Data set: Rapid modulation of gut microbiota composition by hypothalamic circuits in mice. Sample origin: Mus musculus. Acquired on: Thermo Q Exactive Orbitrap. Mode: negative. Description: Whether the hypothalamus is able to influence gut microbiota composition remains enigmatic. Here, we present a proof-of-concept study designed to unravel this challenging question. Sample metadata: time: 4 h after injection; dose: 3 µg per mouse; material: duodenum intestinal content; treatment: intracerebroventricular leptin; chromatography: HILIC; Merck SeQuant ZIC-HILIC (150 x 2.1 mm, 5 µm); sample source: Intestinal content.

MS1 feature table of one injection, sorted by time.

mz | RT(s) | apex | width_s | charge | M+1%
61.9883 | 1261 | 5.4e6 | 16 | - | -
91.0043 | 1264 | 2.4e8 | 13 | 1 | 2
160.8431 | 1264 | 4.2e6 | 32 | - | -
164.8371 | 1264 | 1.3e6 | 129 | 1 | 2
128.0366 | 1270 | 3.6e6 | 26 | - | -
61.9883 | 1277 | 5.8e6 | 26 | - | -
91.0044 | 1280 | 2.3e8 | 13 | - | -
89.0251 | 1280 | 4.1e6 | 29 | - | -
61.9883 | 1302 | 5.7e6 | 71 | - | -
128.0366 | 1319 | 2.8e6 | 64 | - | -
91.0016 | 1319 | 1.7e6 | 48 | - | -
91.0044 | 1322 | 2.5e8 | 26 | 1 | 2
91.0044 | 1338 | 2.3e8 | 29 | - | -
89.0251 | 1344 | 4.1e6 | 64 | - | -
91.0044 | 1364 | 2.3e8 | 13 | - | -
126.9372 | 1367 | 9.3e5 | 546 | - | -
91.0044 | 1376 | 2.3e8 | 32 | - | -
61.9883 | 1380 | 5.6e6 | 42 | - | -
89.0251 | 1383 | 4.1e6 | 334 | - | -
91.0044 | 1386 | 2.3e8 | 22 | - | -
61.9883 | 1386 | 5.4e6 | 19 | - | -
128.0366 | 1386 | 2.4e6 | 42 | - | -
91.0044 | 1405 | 2.2e8 | 19 | - | -
93.0088 | 1415 | 2.1e6 | 19 | - | -
243.8994 | 1428 | 2.3e6 | 80 | - | -
80.9753 | 1428 | 1.5e6 | 151 | - | -
91.0044 | 1431 | 2.3e8 | 35 | - | -
245.8948 | 1431 | 9.0e5 | 71 | - | -
128.0366 | 1438 | 3.4e6 | 61 | - | -
92.0077 | 1447 | 5.3e6 | 16 | - | -
91.0044 | 1457 | 2.3e8 | 38 | - | -
61.9883 | 1463 | 5.8e6 | 19 | - | -
128.0366 | 1463 | 1.7e6 | 13 | - | -
93.0088 | 1473 | 2.1e6 | 26 | - | -
128.0366 | 1482 | 1.7e6 | 19 | - | -
92.0077 | 1489 | 5.2e6 | 35 | - | -
61.9883 | 1495 | 5.8e6 | 45 | - | -
91.0044 | 1505 | 2.3e8 | 23 | 1 | 2
160.8431 | 1515 | 4.8e6 | 132 | - | -
149.9956 | 1515 | 1.0e6 | 457 | - | -
93.0086 | 1531 | 2.1e6 | 32 | - | -
214.8807 | 1544 | 6.6e6 | 241 | - | -
61.9883 | 1544 | 6.5e6 | 48 | - | -
241.8992 | 1544 | 1.3e6 | 215 | - | -
91.0044 | 1553 | 2.1e8 | 29 | - | -
187.8619 | 1553 | 1.4e7 | 289 | - | -
189.8590 | 1553 | 8.3e6 | 286 | - | -
216.8772 | 1553 | 2.0e6 | 238 | - | -
191.8559 | 1553 | 1.4e6 | 270 | - | -
129.9770 | 1553 | 9.6e5 | 720 | - | -
128.0366 | 1560 | 2.7e6 | 23 | - | -
93.0088 | 1560 | 1.7e6 | 26 | - | -
91.0044 | 1566 | 2.1e8 | 22 | - | -
128.0366 | 1576 | 3.0e6 | 32 | - | -
92.0077 | 1598 | 4.4e6 | 32 | - | -
91.0044 | 1601 | 1.9e8 | 45 | 1 | 0
159.8797 | 1601 | 1.0e6 | 292 | - | -
164.8371 | 1605 | 1.8e6 | 164 | - | -
146.9672 | 1608 | 1.2e7 | 376 | 1 | 0
91.0044 | 1624 | 1.7e8 | 13 | - | -
91.0044 | 1633 | 1.8e8 | 23 | - | -
128.0366 | 1633 | 2.7e6 | 87 | - | -
93.0088 | 1633 | 1.7e6 | 19 | - | -
80.9753 | 1633 | 9.9e5 | 128 | - | -
91.0044 | 1653 | 1.7e8 | 32 | 1 | 2
160.8432 | 1653 | 6.2e6 | 257 | - | -
162.8403 | 1653 | 6.0e6 | 318 | 1 | 3
61.9883 | 1669 | 9.6e6 | 35 | - | -
91.0044 | 1679 | 1.5e8 | 54 | 1 | 0
128.0366 | 1685 | 1.6e6 | 64 | - | -
164.8371 | 1694 | 1.7e6 | 77 | - | -
93.0087 | 1701 | 1.3e6 | 99 | - | -
255.8222 | 1701 | 9.8e5 | 131 | - | -
257.8192 | 1704 | 1.0e6 | 131 | - | -
91.0016 | 1704 | 8.9e5 | 42 | - | -
146.9672 | 1717 | 1.1e7 | 51 | - | -
89.0251 | 1723 | 1.8e6 | 26 | - | -
164.8371 | 1723 | 1.7e6 | 67 | - | -
68.9958 | 1723 | 9.6e5 | 45 | - | -
91.0044 | 1733 | 1.3e8 | 61 | 1 | 0
80.9753 | 1733 | 9.5e5 | 22 | - | -
89.0251 | 1746 | 1.7e6 | 61 | - | -
121.9454 | 1746 | 9.7e5 | 173 | - | -
128.0366 | 1749 | 1.3e6 | 90 | - | -
80.9753 | 1749 | 9.5e5 | 22 | - | -
61.9883 | 1752 | 1.0e7 | 106 | - | -
86.0001 | 1768 | 1.1e6 | 61 | - | -
146.9672 | 1775 | 9.8e6 | 39 | - | -
61.9883 | 1787 | 9.5e6 | 32 | 1 | 0
91.0044 | 1791 | 8.7e7 | 42 | - | -
86.0002 | 1794 | 1.3e6 | 13 | - | -
68.9957 | 1797 | 9.0e5 | 23 | - | -
149.9956 | 1803 | 4.9e6 | 147 | - | -
80.9753 | 1807 | 1.1e6 | 32 | - | -
68.9958 | 1807 | 1.1e6 | 23 | - | -
61.9884 | 1820 | 8.3e6 | 23 | - | -
91.0044 | 1829 | 8.6e7 | 10 | - | -
160.8431 | 1829 | 1.7e6 | 32 | - | -
86.0001 | 1829 | 1.4e6 | 48 | - | -
80.9753 | 1829 | 1.2e6 | 23 | - | -
91.0044 | 1839 | 8.2e7 | 35 | - | -
89.0251 | 1839 | 1.1e6 | 13 | - | -
86.0002 | 1849 | 1.3e6 | 13 | - | -
89.0251 | 1855 | 1.2e6 | 48 | - | -
68.9958 | 1858 | 1.1e6 | 52 | 1 | 2
91.0044 | 1868 | 8.3e7 | 35 | - | -
128.0366 | 1868 | 1.2e6 | 52 | - | -
80.9753 | 1868 | 1.2e6 | 35 | - | -
61.9882 | 1874 | 9.3e6 | 19 | - | -
146.9672 | 1874 | 7.9e6 | 58 | - | -
149.9956 | 1874 | 5.5e6 | 90 | - | -
86.0001 | 1874 | 1.6e6 | 45 | 1 | 2
121.9454 | 1874 | 9.2e5 | 39 | - | -
128.0366 | 1878 | 1.0e6 | 39 | - | -
128.9343 | 1878 | 8.9e5 | 187 | - | -
91.0044 | 1881 | 8.5e7 | 26 | - | -
61.9883 | 1891 | 9.0e6 | 16 | - | -
80.9753 | 1891 | 1.1e6 | 23 | - | -
132.8691 | 1907 | 8.6e5 | 39 | - | -
146.9672 | 1910 | 8.4e6 | 39 | - | -
86.0003 | 1913 | 1.3e6 | 23 | - | -
61.9883 | 1916 | 8.9e6 | 20 | - | -
91.0044 | 1920 | 8.2e7 | 39 | 1 | 0
68.9958 | 1923 | 1.0e6 | 45 | - | -
89.0251 | 1926 | 1.0e6 | 32 | - | -
61.9883 | 1929 | 9.7e6 | 20 | 1 | 0
86.0001 | 1929 | 1.5e6 | 32 | - | -
149.9956 | 1933 | 5.6e6 | 19 | - | -
80.9752 | 1933 | 1.2e6 | 29 | - | -
132.8691 | 1933 | 1.0e6 | 52 | - | -
91.0044 | 1958 | 8.1e7 | 48 | - | -
146.9672 | 1958 | 8.6e6 | 52 | - | -
149.9956 | 1958 | 5.7e6 | 29 | - | -
133.0155 | 1958 | 1.1e6 | 65 | - | -
